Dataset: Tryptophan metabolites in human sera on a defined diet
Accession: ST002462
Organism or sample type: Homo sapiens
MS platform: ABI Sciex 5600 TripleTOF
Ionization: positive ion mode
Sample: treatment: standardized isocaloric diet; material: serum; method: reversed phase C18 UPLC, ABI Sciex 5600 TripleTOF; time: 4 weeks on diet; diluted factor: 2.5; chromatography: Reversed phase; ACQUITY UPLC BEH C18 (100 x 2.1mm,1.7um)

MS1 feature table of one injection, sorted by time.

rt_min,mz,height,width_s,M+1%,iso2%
2.11,98.067,2.4e2,14,-,-
2.11,154.100,2.0e2,14,-,-
2.11,131.129,1.8e2,16,-,-
2.11,145.968,1.8e2,62,-,-
2.11,130.098,1.8e2,18,-,-
2.11,85.034,1.8e2,9,-,-
2.11,202.972,1.8e2,14,-,-
2.11,384.345,1.8e2,14,-,-
2.11,96.053,1.8e2,12,-,-
2.11,381.322,1.8e2,21,-,-
2.11,111.053,1.6e2,21,-,-
2.11,142.100,1.6e2,14,-,-
2.11,199.190,1.5e2,14,-,-
2.11,146.095,1.5e2,16,-,-
2.11,158.034,1.5e2,14,-,-
2.11,127.160,1.4e2,18,-,-
2.11,163.128,1.4e2,12,-,-
2.11,135.938,1.4e2,37,-,-
2.11,113.116,1.3e2,30,-,-
2.11,152.086,1.3e2,16,-,-
2.11,141.177,1.3e2,30,-,-
2.11,141.082,1.3e2,11,-,-
2.11,137.935,1.3e2,16,-,-
2.11,166.913,1.2e2,9,-,-
2.11,104.079,1.1e2,12,-,-
2.11,221.178,1.1e2,16,-,-
2.11,137.073,1.0e2,14,-,-
2.11,135.057,1.0e2,23,-,-
2.11,125.108,1.0e2,9,-,-
2.11,327.115,9.7e1,18,-,-
2.11,155.193,8.9e1,25,-,-
2.11,147.058,8.7e1,18,-,-
2.11,255.260,8.6e1,11,-,-
2.11,143.095,8.6e1,16,-,-
2.11,117.969,7.8e1,11,-,-
2.11,101.068,7.2e1,23,-,-
2.15,373.148,1.4e2,16,-,-
2.15,201.977,1.3e2,34,-,-
2.15,141.001,1.3e2,14,-,-
2.15,174.072,8.9e1,9,-,-
2.15,200.976,7.2e1,11,-,-
2.15,283.859,5.9e1,14,-,-
2.15,90.954,5.4e1,16,-,-
2.19,129.982,7.4e1,32,-,-
2.19,270.309,6.3e1,14,-,-
2.19,177.074,6.0e1,21,-,-
2.19,174.096,5.6e1,11,-,-
2.19,159.128,5.5e1,18,-,-
2.19,224.094,5.4e1,18,-,-
2.19,165.108,5.3e1,18,-,-
2.19,184.118,4.6e1,18,-,-
2.23,155.018,3.5e2,9,-,-
2.23,203.993,3.3e2,9,-,-
2.23,173.096,2.9e2,11,-,-
2.23,189.028,2.7e2,9,-,-
2.23,203.072,2.1e2,16,-,-
2.23,157.981,2.0e2,9,-,-
2.23,175.994,1.6e2,11,-,-
2.23,190.013,1.6e2,21,-,-
2.23,126.977,1.4e2,18,-,-
2.23,113.142,8.6e1,37,-,-
2.23,175.135,8.5e1,25,-,-
2.23,371.361,7.5e1,16,-,-
2.23,280.130,6.9e1,16,-,-
2.23,85.107,6.1e1,53,-,-
2.23,156.083,5.9e1,18,-,-
2.23,150.036,5.8e1,21,-,-
2.23,102.022,4.0e1,21,-,-
2.26,258.148,6.3e2,11,-,-
2.26,341.133,1.3e2,41,-,-
2.26,383.339,1.2e2,11,-,-
2.26,211.130,1.1e2,14,-,-
2.26,134.083,7.1e1,14,-,-
2.26,179.123,6.8e1,60,-,-
2.26,115.049,4.9e1,18,-,-
2.30,79.060,6.2e2,7,-,-
2.30,91.061,6.2e2,9,-,-
2.30,77.044,5.1e2,7,-,-
2.30,93.077,4.7e2,14,-,-
2.30,118.075,3.4e2,14,-,-
2.30,105.079,2.4e2,9,-,-
2.30,313.177,1.2e2,30,-,-
2.30,169.074,8.8e1,14,-,-
2.30,124.050,8.5e1,41,-,-
2.30,171.168,6.8e1,16,-,-
2.34,188.087,6.9e2,9,-,-
2.34,165.585,6.3e2,11,-,-
2.34,172.996,2.6e2,16,-,-
2.34,125.997,2.6e2,11,-,-
2.34,141.107,2.0e2,16,-,-
2.34,172.114,1.8e2,25,-,-
2.34,182.099,1.8e2,14,-,-
2.34,193.142,1.1e2,32,-,-
2.34,250.065,1.0e2,25,-,-
2.34,104.017,7.8e1,30,-,-
2.34,204.143,7.3e1,16,-,-
2.34,159.133,6.4e1,16,-,-
2.34,143.004,6.1e1,18,-,-
2.38,183.132,1.6e2,14,-,-
2.42,101.068,1.3e2,21,-,-
2.42,140.000,9.2e1,18,-,-
2.42,139.052,6.0e1,32,-,-
2.42,182.979,5.8e1,25,-,-
2.46,86.103,1.1e2,30,-,-
2.46,113.070,7.2e1,53,-,-
2.46,215.994,5.5e1,18,-,-
2.49,243.111,3.2e2,16,-,-
2.49,203.073,1.7e2,34,-,-
2.49,167.087,1.6e2,7,-,-
2.49,249.080,1.4e2,28,-,-
2.49,185.099,1.4e2,21,-,-
2.49,234.006,1.2e2,16,-,-
2.49,167.934,9.4e1,64,-,-
2.49,225.983,8.3e1,30,-,-
2.49,111.090,6.5e1,30,-,-
2.49,111.018,4.6e1,11,-,-
2.53,125.071,7.7e1,32,-,-
2.53,184.118,7.2e1,18,-,-
2.53,83.056,6.8e1,39,-,-
2.53,80.029,5.5e1,30,-,-
2.53,217.884,4.4e1,16,-,-
2.53,143.947,3.9e1,21,-,-
2.57,126.981,1.4e2,18,-,-
2.61,293.887,1.0e2,25,-,-
2.65,141.972,3.7e2,28,-,-
2.65,187.081,3.3e2,9,-,-
2.65,123.065,3.1e2,28,-,-
2.65,98.068,2.8e2,9,-,-
2.65,166.064,2.5e2,9,-,-
2.65,327.116,2.3e2,21,-,-
2.65,215.039,2.1e2,11,-,-
2.65,126.066,2.1e2,14,-,-
2.65,253.207,2.1e2,11,-,-
2.65,367.342,2.1e2,14,-,-
2.65,358.244,2.0e2,16,-,-
2.65,271.294,1.6e2,37,-,-
2.65,235.196,1.6e2,9,-,-
2.65,70.069,1.5e2,18,-,-
2.65,152.084,1.4e2,34,-,-
2.65,129.066,1.4e2,37,-,-
2.65,197.111,1.3e2,14,-,-
2.65,132.114,1.2e2,28,-,-
2.65,281.082,1.1e2,37,-,-
2.65,239.167,1.1e2,11,-,-
2.65,142.100,1.0e2,14,-,-
2.65,246.890,9.5e1,18,-,-
2.65,371.360,9.0e1,30,-,-
2.65,156.083,8.6e1,32,-,-
2.65,171.014,8.4e1,16,-,-
2.65,202.130,7.9e1,30,-,-
2.65,131.130,7.4e1,30,-,-
2.65,125.117,7.2e1,21,-,-
2.65,160.977,7.1e1,18,-,-
2.65,184.979,4.7e1,23,-,-
2.69,211.131,3.9e2,7,-,-
2.69,167.087,2.1e2,14,-,-
2.69,59.053,1.8e2,25,-,-
2.69,141.081,8.7e1,32,-,-
2.69,134.084,6.9e1,16,-,-
2.69,163.957,5.4e1,18,-,-
2.72,199.129,1.3e2,16,-,-
2.72,154.980,1.2e2,21,-,-
2.72,243.911,1.1e2,7,-,-
2.72,111.972,8.8e1,7,-,-
2.72,105.043,7.0e1,11,-,-
2.72,143.120,5.2e1,23,-,-
2.72,151.938,5.2e1,14,-,-
2.72,111.126,4.9e1,18,-,-
2.76,169.113,4.9e2,16,-,-
2.76,353.355,1.1e2,21,-,-
2.76,135.129,4.4e1,34,-,-
2.80,150.944,4.9e1,21,-,-
2.80,102.963,4.4e1,14,-,-
2.84,102.063,5.5e1,94,-,-
2.84,121.111,4.4e1,30,-,-
2.84,153.105,4.1e1,11,-,-
2.88,143.048,4.3e2,11,-,-
2.88,136.074,4.2e2,34,-,-
2.88,130.061,4.0e2,9,-,-
2.88,100.120,3.8e2,11,-,-
2.88,219.197,3.6e2,14,-,-
2.88,383.338,2.9e2,9,-,-
2.88,161.027,2.9e2,14,-,-
2.88,391.330,2.8e2,14,-,-
2.88,194.138,2.4e2,18,-,-
2.88,384.345,2.4e2,16,-,-
2.88,205.108,2.2e2,9,-,-
2.88,158.019,2.0e2,14,-,-
2.88,235.195,1.8e2,11,-,-
2.88,239.264,1.5e2,51,-,-
2.88,195.139,1.3e2,11,-,-
2.88,218.011,1.2e2,16,-,-
2.88,140.001,1.2e2,14,-,-
2.88,190.126,9.9e1,16,-,-
2.88,115.950,9.0e1,34,-,-
2.88,123.128,8.0e1,60,-,-
2.88,100.941,7.2e1,28,-,-
2.88,159.129,7.2e1,23,-,-
2.88,158.169,6.8e1,64,-,-
2.88,270.307,5.9e1,18,-,-
2.88,174.130,5.8e1,39,-,-
2.88,155.195,4.5e1,18,-,-
2.92,98.969,5.0e2,25,-,-
2.92,124.977,3.6e2,39,-,-
2.92,128.962,3.0e2,60,-,-
2.92,80.055,2.8e2,39,-,-
2.92,73.950,1.4e2,99,-,-
2.92,231.197,1.1e2,18,-,-
2.92,138.990,1.0e2,32,-,-
2.92,201.106,9.9e1,21,-,-
2.92,88.082,7.2e1,76,-,-
2.92,103.965,7.0e1,34,-,-
2.92,116.983,5.9e1,41,-,-
2.92,87.050,5.6e1,34,-,-
2.92,157.099,4.4e1,23,-,-
2.95,126.976,2.2e2,30,-,-
2.95,183.083,1.4e2,11,-,-
2.95,161.985,1.3e2,11,-,-
2.95,175.133,1.2e2,32,-,-
2.95,274.119,9.3e1,30,-,-
2.95,246.889,8.3e1,11,-,-
2.95,327.114,7.0e1,32,-,-
2.95,144.997,4.8e1,30,-,-
2.99,184.116,1.7e2,18,-,-
2.99,179.088,1.7e2,12,-,-
3.03,186.132,8.2e1,37,-,-
3.07,84.087,3.3e2,7,-,-
3.07,102.099,3.0e2,9,-,-
3.07,157.113,2.7e2,7,-,-
3.07,171.080,2.5e2,23,-,-
3.07,113.069,2.3e2,7,-,-
3.07,95.056,6.7e1,30,-,-
3.07,259.039,6.0e1,9,-,-
3.11,181.101,1.3e2,14,-,-
3.11,369.397,9.0e1,23,-,-
3.11,163.093,8.7e1,14,-,-
3.15,223.086,7.1e1,30,-,-
3.15,261.175,5.9e1,16,-,-
3.15,170.114,4.6e1,23,-,-
3.15,262.886,4.6e1,21,-,-
3.18,353.358,6.7e2,9,-,-
3.18,129.081,5.9e2,9,-,-
3.18,180.082,5.0e2,11,-,-
3.18,225.282,4.2e2,9,-,-
3.18,112.085,4.0e2,9,-,-
3.18,166.103,3.9e2,11,-,-
3.18,236.966,3.9e2,14,-,-
3.18,354.360,3.9e2,18,-,-
3.18,465.500,3.2e2,9,-,-
3.18,159.979,3.1e2,14,-,-
3.18,275.919,2.7e2,28,-,-
3.18,200.094,2.5e2,16,-,-
3.18,194.138,2.5e2,14,-,-
3.18,142.101,2.4e2,11,-,-
3.18,203.074,2.3e2,18,-,-
3.18,220.205,2.2e2,11,26,-
3.18,126.981,2.2e2,28,-,-
3.18,279.128,2.1e2,21,-,-
3.18,116.081,2.1e2,14,-,-
3.18,341.133,2.0e2,39,-,-
3.18,271.293,2.0e2,28,-,-
3.18,153.069,1.9e2,9,-,-
3.18,140.084,1.8e2,14,-,-
3.18,110.970,1.7e2,9,-,-
3.18,163.126,1.7e2,9,-,-
3.18,110.069,1.7e2,48,-,-
3.18,115.097,1.7e2,16,-,-
3.18,270.307,1.7e2,9,-,-
3.18,122.975,1.6e2,11,-,-
3.18,132.114,1.5e2,7,-,-
3.18,193.940,1.5e2,16,-,-
3.18,241.908,1.4e2,9,-,-
3.18,153.142,1.4e2,30,-,-
3.18,125.105,1.3e2,28,-,-
3.18,221.175,1.2e2,25,-,-
3.18,279.189,1.1e2,25,-,-
3.18,234.007,1.1e2,21,-,-
3.18,113.116,9.5e1,23,-,-
3.18,309.874,9.0e1,18,-,-
3.18,139.052,8.2e1,18,-,-
3.18,224.091,8.1e1,9,-,-
3.18,139.014,7.3e1,21,-,-
3.18,99.090,7.0e1,30,-,-
3.18,134.085,6.7e1,18,-,-
3.18,129.983,6.6e1,41,-,-
3.18,85.948,5.8e1,48,-,-
3.18,223.930,5.2e1,11,-,-
3.18,107.093,4.8e1,28,-,-
3.22,225.098,6.3e2,18,-,-
3.22,167.086,3.4e2,23,-,-
3.22,149.073,3.3e2,18,-,-
3.22,121.075,2.1e2,14,-,-
3.22,70.069,1.8e2,9,-,-
3.22,143.126,5.6e1,21,-,-
3.22,189.026,3.5e1,18,-,-
3.26,109.074,2.8e2,9,-,-
3.26,173.097,2.6e2,9,-,-
3.26,371.352,2.3e2,23,-,-
3.26,127.087,1.8e2,7,-,-
3.26,121.039,1.6e2,14,-,-
3.26,81.076,1.5e2,14,-,-
3.26,108.970,9.3e1,28,-,-
3.26,198.134,7.9e1,16,-,-
3.26,215.037,6.2e1,23,-,-
3.26,213.146,6.2e1,11,-,-
3.30,141.105,1.5e2,16,-,-
3.30,197.148,1.5e2,18,-,-
3.30,268.994,6.4e1,25,-,-
3.34,258.129,1.7e2,18,-,-
3.34,138.992,1.4e2,14,-,-
3.34,182.101,1.3e2,18,-,-
3.34,119.098,9.8e1,51,-,-
3.34,97.072,9.5e1,21,-,-
3.34,91.513,9.2e1,11,-,-
3.34,232.929,8.9e1,18,-,-
3.34,128.118,7.8e1,16,-,-
3.34,132.974,5.6e1,18,-,-
3.34,122.072,5.3e1,18,-,-
3.34,79.005,4.9e1,28,-,-
3.38,139.089,4.0e2,9,-,-
3.38,161.986,2.2e2,16,-,-
3.38,157.098,1.8e2,18,-,-
3.38,130.019,4.7e1,18,-,-
3.38,130.172,3.7e1,12,-,-
3.38,150.108,3.3e1,16,-,-
3.38,75.950,3.3e1,21,-,-
3.41,464.491,6.7e2,9,-,-
3.41,241.278,3.3e2,28,-,-
3.41,177.966,2.8e2,14,-,-
3.41,136.934,2.4e2,28,-,-
3.41,205.112,2.3e2,25,-,-
3.41,101.068,2.2e2,14,-,-
3.41,270.920,2.1e2,21,-,-
3.41,98.991,2.1e2,11,-,-
3.41,203.111,2.0e2,16,-,-
3.41,355.104,1.9e2,14,-,-
3.41,355.148,1.5e2,23,-,-
3.41,392.332,1.5e2,16,-,-
3.41,141.083,1.4e2,34,-,-
3.41,125.072,1.3e2,16,-,-
3.41,171.098,1.3e2,23,-,-
3.41,154.100,1.2e2,48,-,-
3.41,100.940,9.8e1,11,-,-
3.41,111.126,9.5e1,12,-,-
3.41,155.121,9.2e1,25,-,-
3.41,151.124,9.0e1,12,-,-
3.41,227.964,8.7e1,16,-,-
3.41,183.091,7.8e1,7,-,-
3.41,83.055,7.4e1,25,-,-
3.41,199.191,6.9e1,16,-,-
3.41,165.107,4.2e1,18,-,-
3.41,191.124,3.4e1,16,-,-
3.41,97.108,3.2e1,23,-,-
3.45,142.099,6.0e2,9,-,-
3.45,170.098,5.8e2,11,-,-
3.45,158.132,3.5e2,12,-,-
3.45,151.090,5.6e1,23,-,-
3.45,84.087,5.4e1,25,-,-
3.45,161.110,4.3e1,18,-,-
3.49,212.997,2.0e2,21,-,-
3.49,124.097,1.5e2,14,-,-
3.49,99.052,1.5e2,37,-,-
3.49,367.340,1.3e2,30,-,-
3.49,143.095,1.0e2,32,-,-
3.49,100.119,5.6e1,9,-,-
3.49,184.117,5.2e1,14,-,-
3.49,100.049,5.2e1,14,-,-
3.49,209.963,5.0e1,21,-,-
3.53,194.101,4.5e2,14,-,-
3.53,221.115,3.5e2,7,-,-
3.53,115.086,1.7e2,12,-,-
3.57,161.029,2.0e2,11,-,-
3.57,258.916,1.7e2,21,-,-
3.57,108.053,1.6e2,21,-,-
3.57,193.142,1.6e2,30,-,-
3.57,194.136,1.3e2,21,-,-
3.57,381.323,1.2e2,14,-,-
3.57,90.514,1.1e2,14,-,-
3.57,217.883,8.9e1,28,-,-
3.57,184.904,8.7e1,23,-,-
3.57,197.107,8.5e1,28,-,-
3.57,115.950,8.3e1,51,-,-
3.57,245.882,6.8e1,16,-,-
3.61,55.011,2.5e2,44,-,-
3.61,90.953,1.2e2,30,-,-
3.61,183.123,9.2e1,18,-,-
3.61,101.949,4.8e1,41,-,-
3.64,392.332,4.6e2,11,-,-
3.64,146.074,4.4e2,16,-,-
3.64,205.107,2.8e2,16,-,-
3.64,121.039,2.5e2,11,-,-
3.64,145.967,2.3e2,11,-,-
3.64,163.956,2.1e2,16,-,-
3.64,135.959,1.9e2,14,-,-
3.64,153.069,1.8e2,23,-,-
3.64,121.112,1.1e2,16,-,-
3.64,132.017,9.6e1,16,-,-
3.64,167.121,8.1e1,18,-,-
3.64,162.012,8.0e1,55,-,-
3.68,155.018,3.1e2,9,-,-
